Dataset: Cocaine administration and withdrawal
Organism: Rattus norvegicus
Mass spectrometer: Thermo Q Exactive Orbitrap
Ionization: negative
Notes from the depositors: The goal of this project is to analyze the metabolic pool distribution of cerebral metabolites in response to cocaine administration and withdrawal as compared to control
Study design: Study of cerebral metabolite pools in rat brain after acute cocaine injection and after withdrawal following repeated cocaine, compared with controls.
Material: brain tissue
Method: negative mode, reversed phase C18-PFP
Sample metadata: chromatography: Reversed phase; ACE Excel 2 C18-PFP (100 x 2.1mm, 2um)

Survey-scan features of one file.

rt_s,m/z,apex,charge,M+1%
328,682.8,2.2e4,-,-
328,457.3,1.8e4,-,-
328,361.4,1.7e4,-,-
328,477.6,1.3e4,-,-
328,455.5,1.1e4,-,-
328,490.9,1.1e4,-,-
328,816.4,9.4e3,-,-
329,246.3,3.8e4,-,-
329,652.5,3.6e4,-,-
329,393.3,2.9e4,-,-
329,926.5,2.9e4,-,-
329,603.1,2.9e4,-,-
329,635.9,2.8e4,-,-
329,121.1,2.6e4,-,-
329,914.2,2.5e4,-,-
329,919.4,2.4e4,-,-
329,633.8,2.2e4,-,-
329,173.0,2.2e4,-,-
329,579.3,1.9e4,-,-
329,312.3,1.9e4,-,-
329,227.2,1.9e4,-,-
329,972.0,1.7e4,-,-
329,939.7,1.6e4,-,-
329,776.3,1.6e4,-,-
329,213.1,1.4e4,-,-
329,387.3,9.4e3,-,-
329,662.8,3.2e4,-,-
329,852.1,2.9e4,-,-
329,898.2,2.8e4,-,-
329,509.3,2.6e4,-,-
329,885.6,2.6e4,-,-
329,229.2,2.2e4,-,-
329,685.1,1.7e4,-,-
329,377.3,1.6e4,-,-
329,674.9,1.5e4,-,-
329,424.3,1.5e4,-,-
329,654.4,1.0e4,-,-
329,911.2,3.3e4,-,-
329,414.8,2.9e4,1,28
329,381.0,2.7e4,-,-
